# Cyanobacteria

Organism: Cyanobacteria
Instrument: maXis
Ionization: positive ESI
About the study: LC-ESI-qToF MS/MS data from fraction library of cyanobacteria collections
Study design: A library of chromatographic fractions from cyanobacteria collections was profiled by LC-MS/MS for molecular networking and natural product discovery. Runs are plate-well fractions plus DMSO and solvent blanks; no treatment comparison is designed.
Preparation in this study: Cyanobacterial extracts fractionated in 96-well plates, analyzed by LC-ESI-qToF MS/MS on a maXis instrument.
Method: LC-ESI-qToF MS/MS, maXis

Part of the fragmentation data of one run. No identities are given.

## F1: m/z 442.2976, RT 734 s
215.087:20 217.111:26 260.889:24 262.099:17 287.145:15 294.951:20 304.974:20 319.153:17 319.217:20 351.697:24 357.160:23 372.225:18 439.231:12 440.343:24 440.510:15 442.300:100

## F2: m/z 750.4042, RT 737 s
226.952:2 693.350:3 694.357:1 695.347:1 696.354:1 709.381:100 710.383:44 711.381:52 712.385:19 713.385:4 746.845:1 747.850:1 750.409:2

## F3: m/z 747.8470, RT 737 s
226.949:1 653.323:2 693.346:4 694.353:2 695.351:2 709.174:1 709.382:100 710.385:40 711.381:35 712.385:6 744.831:2 747.853:2

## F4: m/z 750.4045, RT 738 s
693.348:3 694.352:2 695.346:1 709.382:100 710.385:43 711.381:40 712.382:17 713.382:4 746.845:1 747.853:1 750.404:3

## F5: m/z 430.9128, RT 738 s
62.060:5 90.977:7 149.030:5 158.963:11 159.965:5 160.969:6 188.101:8 226.951:100 227.955:8 228.955:10 249.979:5 294.945:4 345.159:5 362.930:11 362.961:5 404.318:4 415.258:9 428.300:5 428.976:6 429.165:7 429.269:7 429.318:18

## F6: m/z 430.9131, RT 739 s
90.944:6 129.988:5 131.070:4 134.961:5 158.962:12 226.951:100 227.260:2 227.956:7 228.954:4 294.938:7 311.292:4 312.295:5 326.986:4 362.937:4 365.193:5 375.195:5 428.042:4 428.343:4 429.247:8 429.280:4 429.316:27 429.360:6

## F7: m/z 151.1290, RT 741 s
53.917:7 56.031:8 106.064:10 120.080:14 121.087:8 128.957:7 133.088:14 134.098:25 135.104:100 136.107:21 148.112:9 151.127:28

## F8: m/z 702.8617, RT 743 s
147.116:20 158.964:58 197.972:14 226.755:9 226.951:100 227.955:12 265.965:11 289.097:34 294.936:18 295.970:11 305.072:11 345.164:33 362.842:10 362.926:39 401.226:22 404.131:15 430.912:92 432.914:10 498.899:23 566.889:17 592.279:11 699.390:11

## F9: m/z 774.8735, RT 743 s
158.965:25 225.164:10 226.952:100 294.935:10 306.902:13 310.907:11 362.923:18 420.890:13 430.912:29 433.010:11 436.974:11 469.924:12 473.083:13 495.567:13 498.896:22 505.032:10 566.890:36 637.311:10 693.353:12 771.482:76 772.488:59 774.876:44

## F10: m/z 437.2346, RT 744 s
158.959:5 184.889:5 206.139:3 216.929:3 252.879:5 258.985:3 271.152:3 286.312:4 350.153:4 353.296:3 357.080:4 364.817:3 368.139:4 371.155:2 397.226:4 429.856:3 434.145:3 434.200:6 434.291:4 435.203:6 435.309:4 437.234:100

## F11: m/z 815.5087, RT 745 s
153.127:8 165.013:8 226.952:8 299.158:8 320.865:8 382.311:8 399.064:8 414.157:9 480.908:8 498.884:11 498.917:8 535.297:8 548.977:8 566.876:10 770.906:8 811.719:10 812.542:8 812.805:8 812.890:11 813.468:10 813.551:9 815.511:100

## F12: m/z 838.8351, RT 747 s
158.965:19 216.929:7 226.953:100 227.958:7 285.189:7 294.935:7 311.294:8 336.940:8 362.926:16 429.357:7 430.915:52 469.923:8 498.773:9 498.901:12 525.392:7 566.886:25 605.900:7 634.872:11 702.858:34 703.875:8 771.480:10 836.713:9
